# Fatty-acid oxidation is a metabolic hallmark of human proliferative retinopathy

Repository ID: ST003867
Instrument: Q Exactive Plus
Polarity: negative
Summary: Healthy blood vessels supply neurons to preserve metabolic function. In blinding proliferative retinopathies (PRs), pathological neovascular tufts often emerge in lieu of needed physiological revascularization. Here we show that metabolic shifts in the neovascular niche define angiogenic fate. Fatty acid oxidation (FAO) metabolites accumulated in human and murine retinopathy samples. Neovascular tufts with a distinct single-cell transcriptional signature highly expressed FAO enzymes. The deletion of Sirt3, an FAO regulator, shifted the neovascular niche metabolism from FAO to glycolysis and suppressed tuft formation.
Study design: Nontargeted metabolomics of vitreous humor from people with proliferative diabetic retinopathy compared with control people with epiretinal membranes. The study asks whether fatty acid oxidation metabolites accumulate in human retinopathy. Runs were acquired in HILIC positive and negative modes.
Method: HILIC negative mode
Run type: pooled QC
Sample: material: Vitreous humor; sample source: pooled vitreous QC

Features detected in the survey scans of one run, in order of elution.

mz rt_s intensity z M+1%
492.286 159 3.5e5 - -
175.037 159 2.7e5 - -
408.284 159 2.7e5 - -
235.112 159 2.5e5 - -
508.318 159 3.9e5 - -
512.331 159 3.4e5 - -
174.059 159 3.3e5 - -
156.064 159 2.9e5 - -
467.303 159 2.6e5 - -
289.073 159 2.2e5 - -
691.388 159 2.0e5 - -
170.080 159 9.7e5 - -
537.344 159 3.1e5 1 34
296.136 159 3.0e5 - -
568.388 159 3.0e5 1 20
481.318 159 2.4e5 1 26
526.347 159 2.5e5 - -
175.051 159 2.5e5 - -
238.068 160 3.3e5 - -
118.076 160 3.1e5 - -
582.403 160 2.9e5 - -
482.302 160 2.5e5 - -
185.063 160 1.9e5 - -
473.283 160 1.8e5 - -
342.159 160 1.9e6 1 16
201.050 160 3.8e5 - -
286.105 160 3.0e5 - -
551.359 160 2.8e5 - -
197.037 160 2.4e5 - -
419.139 160 2.4e5 - -
501.142 160 1.7e5 - -
328.144 161 1.5e6 - -
212.086 161 5.0e5 - -
337.136 161 2.8e5 - -
506.302 161 1.9e5 - -
421.227 161 1.6e5 - -
266.062 161 3.0e5 - -
320.071 161 2.6e5 - -
209.074 161 2.2e5 - -
299.117 162 1.1e6 - -
402.074 162 3.4e5 - -
363.085 162 2.6e5 - -
141.000 162 2.5e5 - -
329.146 162 2.2e5 - -
317.021 162 2.2e5 - -
430.069 162 2.5e5 - -
542.370 162 2.4e5 - -
445.088 162 2.3e5 - -
141.035 162 2.1e5 - -
212.061 162 1.8e5 - -
581.371 162 1.8e5 - -
337.206 162 1.8e5 - -
117.069 162 2.5e5 - -
348.066 162 3.6e5 - -
690.098 162 2.0e5 - -
435.276 162 1.9e5 - -
362.081 163 2.0e6 - -
444.085 163 1.3e6 - -
526.087 163 7.8e5 1 10
267.091 163 3.7e5 - -
169.018 163 3.3e5 - -
82.003 163 1.8e5 - -
166.994 163 1.7e5 - -
178.088 163 2.1e5 - -
608.091 163 3.0e5 - -
484.077 163 3.0e5 - -
303.006 163 2.0e5 - -
334.086 163 1.8e5 - -
471.268 163 1.7e5 - -
197.068 163 6.3e5 - -
253.075 163 5.0e5 - -
599.382 163 1.8e5 - -
248.997 164 2.8e5 - -
309.174 164 2.6e5 - -
385.009 164 1.9e5 - -
244.065 164 3.1e5 - -
353.213 164 1.3e6 1 23
161.046 164 2.7e5 - -
307.195 164 2.5e5 - -
489.284 164 2.1e5 - -
116.973 164 2.1e5 - -
175.051 164 2.1e5 - -
239.096 165 1.7e5 - -
295.159 165 1.6e5 - -
261.127 165 2.0e5 - -
399.024 165 1.9e5 - -
300.121 165 1.6e5 - -
467.011 165 1.6e5 - -
293.180 165 6.9e5 1 12
246.981 165 2.1e5 - -
210.008 166 1.8e5 - -
82.003 166 1.8e5 - -
254.961 166 1.7e5 - -
143.108 167 1.7e5 - -
140.992 167 2.2e5 - -
374.015 168 3.2e5 - -
115.059 168 1.7e5 - -
142.012 168 2.0e5 - -
592.030 168 1.7e5 - -
265.148 168 1.6e6 1 16
278.062 168 2.5e5 - -
277.028 169 1.4e6 - -
331.000 169 5.0e5 - -
171.139 169 2.3e5 - -
130.944 169 1.9e5 - -
102.056 169 1.0e6 - -
161.046 169 2.1e5 - -
142.023 169 6.8e5 - -
82.003 169 3.6e5 - -
71.014 169 2.5e5 - -
305.042 169 2.5e5 - -
581.371 169 1.8e5 - -
485.025 169 1.9e5 - -
171.028 169 1.7e5 - -
251.132 170 1.9e5 - -
196.059 170 1.4e6 - -
263.107 170 1.9e5 - -
235.112 170 2.3e5 - -
442.070 170 1.9e5 - -
199.171 170 1.6e5 - -
223.009 170 2.9e5 - -
339.200 171 2.9e5 - -
214.079 171 2.3e5 - -
141.042 171 2.3e5 - -
486.316 171 1.9e5 - -
495.007 171 2.8e5 - -
140.993 171 2.7e5 - -
360.066 171 2.0e5 - -
340.990 171 1.6e5 - -
140.997 172 2.3e5 - -
554.372 172 2.0e5 - -
270.102 172 1.9e5 - -
250.145 172 1.3e6 1 17
212.083 172 3.4e5 - -
214.082 172 3.2e5 - -
435.276 172 2.4e5 - -
127.051 172 3.6e5 - -
510.296 172 1.9e5 - -
195.025 172 5.2e5 - -
141.002 172 3.4e5 - -
140.999 172 2.6e5 - -
493.318 172 2.3e5 - -
504.996 173 2.2e5 - -
73.030 173 2.0e5 - -
223.032 173 3.1e5 - -
325.185 173 5.9e5 - -
141.036 173 1.7e5 - -
297.147 173 1.7e5 - -
212.065 174 4.5e5 - -
264.016 174 2.1e5 - -
440.998 174 2.1e5 - -
538.020 174 3.2e5 - -
387.229 174 2.0e5 - -
599.382 175 1.8e5 - -
305.226 175 1.0e6 1 28
346.020 175 4.6e5 - -
311.169 175 4.2e5 - -
731.037 175 3.8e5 - -
209.074 175 2.1e5 - -
497.313 175 2.1e5 - -
70.340 175 2.1e5 - -
523.002 175 2.0e5 - -
210.008 175 1.8e5 - -
408.284 175 2.8e5 - -
209.055 175 2.1e5 - -
158.912 175 2.3e5 - -
305.042 176 3.5e5 - -
717.047 176 2.4e5 - -
339.050 176 2.3e5 - -
475.307 176 2.2e5 - -
492.991 176 4.8e5 - -
413.004 176 4.6e5 - -
143.991 177 4.4e5 - -
567.029 177 4.1e5 - -
456.018 177 3.9e5 - -
82.003 177 2.9e5 - -
144.024 177 2.7e5 - -
673.030 177 5.3e5 - -
649.033 177 4.2e5 - -
223.009 177 3.4e5 - -
154.947 177 2.1e5 - -
130.088 177 5.4e5 - -
212.065 177 4.1e5 - -
214.082 177 2.6e5 - -
231.050 177 2.6e5 - -
212.085 178 4.2e5 - -
476.056 178 3.0e5 - -
394.054 178 4.0e5 - -
182.082 178 1.1e6 - -
177.047 178 4.6e5 - -
212.064 178 4.2e5 - -
216.031 178 2.1e5 - -
551.359 178 1.8e5 - -
257.047 179 1.2e6 - -
456.017 179 4.1e5 - -
160.911 179 2.4e5 - -
158.912 179 2.0e5 - -
617.350 179 1.9e5 - -
374.015 179 4.7e5 - -
312.050 179 3.6e5 - -
